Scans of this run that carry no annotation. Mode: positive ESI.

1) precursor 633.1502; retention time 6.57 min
# S >50%
633.150
# M 10-50%
223.044 225.034 299.049 301.048 355.061 356.061 357.057
# W <10%
224.043 285.000 285.995 286.996 300.048 302.052 305.008 358.062 361.019 373.094

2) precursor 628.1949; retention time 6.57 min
# S >50%
223.045 299.049 355.060
# M 10-50%
73.009 224.045 225.024 266.984 281.038 284.996 285.997 300.051 356.061 357.058 359.020 360.017 371.092
# W <10%
429.081 625.039

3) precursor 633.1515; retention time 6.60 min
# S >50%
633.149
# M 10-50%
223.046 286.993 299.050 301.045 355.057 356.059 357.059
# W <10%
224.051 225.041 227.031 283.037 284.994 285.996 300.049 359.016 361.018 373.089

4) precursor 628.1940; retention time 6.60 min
# S >50%
223.045 299.049 355.060
# M 10-50%
224.047 225.026 281.038 284.996 300.049 356.060 357.058 359.021 371.092
# W <10%
149.017 285.996 286.998 341.009 429.081 625.037

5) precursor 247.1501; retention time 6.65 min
# S >50%
124.057
# M 10-50%
107.027 120.051 148.060 154.048 165.088
# W <10%
70.026 83.025 98.026 125.057 149.059 153.042 189.092

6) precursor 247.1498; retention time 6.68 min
# S >50%
124.057
# M 10-50%
148.060 154.048
# W <10%
98.027 107.028 120.051 125.060 165.088

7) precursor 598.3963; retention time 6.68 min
# S >50%
598.399
# W <10%
89.025 177.085 299.243 300.246 311.294 312.306 595.320 596.595

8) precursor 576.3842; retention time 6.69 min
# S >50%
576.384
# W <10%
89.024 95.051 133.059 144.050 166.065 574.409 574.453

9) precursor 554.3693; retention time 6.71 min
# S >50%
554.367
# M 10-50%
551.503 551.635
# W <10%
109.069 133.056 144.049 223.048 224.048 299.047 355.060 552.501 552.570

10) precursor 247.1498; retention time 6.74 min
# S >50%
124.057
# M 10-50%
120.050 148.061
# W <10%
98.025 107.029 154.048 165.088

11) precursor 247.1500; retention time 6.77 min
# S >50%
124.057
# M 10-50%
120.050 148.059
# W <10%
83.024 98.027 107.028 125.059 154.049 165.089

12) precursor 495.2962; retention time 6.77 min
# S >50%
495.295
# W <10%
158.129 493.223

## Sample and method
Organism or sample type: Staphylococcus sp.
Instrument: impact HD
This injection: medium: TSB; material: culture extract of skin isolate; setting: human skin isolate; extract: SPE HLB, 100% MeOH elution
Dataset: Human Skin Microbiome Isolates
Tags: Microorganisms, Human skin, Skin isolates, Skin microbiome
